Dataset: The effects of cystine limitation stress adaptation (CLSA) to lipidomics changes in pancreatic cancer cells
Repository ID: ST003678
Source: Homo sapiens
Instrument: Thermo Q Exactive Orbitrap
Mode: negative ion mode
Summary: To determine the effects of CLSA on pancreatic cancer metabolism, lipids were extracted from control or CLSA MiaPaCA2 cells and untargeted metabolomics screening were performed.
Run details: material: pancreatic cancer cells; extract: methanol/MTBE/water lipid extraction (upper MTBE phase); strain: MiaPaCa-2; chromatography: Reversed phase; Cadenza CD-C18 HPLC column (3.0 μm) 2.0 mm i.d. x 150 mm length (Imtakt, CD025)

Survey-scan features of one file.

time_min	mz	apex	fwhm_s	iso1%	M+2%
22.07	403.1618	1.2e5	20	-	-
22.07	263.1137	1.2e5	18	-	-
22.07	349.1512	6.3e4	13	-	-
22.07	243.1969	5.2e4	16	-	-
22.12	923.6534	3.6e5	18	68	-
22.12	675.5024	1.6e5	13	-	-
22.12	359.1718	1.6e5	18	-	-
22.12	405.0177	1.2e5	18	-	-
22.12	199.0620	1.0e5	33	-	-
22.12	373.1510	1.0e5	23	-	-
22.12	215.0569	9.9e4	24	-	-
22.12	211.0984	9.4e4	61	-	-
22.12	357.1562	9.3e4	17	-	-
22.12	185.0464	9.2e4	49	-	-
22.12	469.0297	8.9e4	49	-	-
22.12	437.0235	8.5e4	20	-	-
22.18	173.1191	1.6e5	28	-	-
22.18	253.1450	1.1e5	29	-	-
22.23	742.5787	5.4e5	18	33	-
22.23	910.6604	5.0e5	22	-	-
22.23	892.6484	4.8e5	15	66	-
22.23	690.5470	2.8e5	10	-	-
22.23	217.1087	1.7e5	66	-	-
22.28	807.5565	4.1e5	15	-	-
22.28	501.0367	7.8e4	79	-	-
22.33	186.1429	3.5e5	8	-	-
22.33	186.3938	1.7e5	11	-	-
22.33	255.2332	9.1e4	41	-	-
22.36	1164.7670	5.6e5	11	-	-
22.36	803.5871	4.6e5	9	-	-
22.42	766.5817	4.6e5	20	38	-
22.42	880.5362	2.4e5	24	-	-
22.42	297.2438	1.6e5	79	-	-
22.42	387.0264	1.5e5	24	-	-
22.47	894.6658	6.0e5	13	-	-
22.47	866.6348	5.4e5	10	-	-
22.47	676.5927	3.1e5	20	45	-
22.47	213.0776	2.1e5	68	-	-
22.47	285.0983	1.1e5	92	-	-
22.47	415.0216	6.5e4	61	-	-
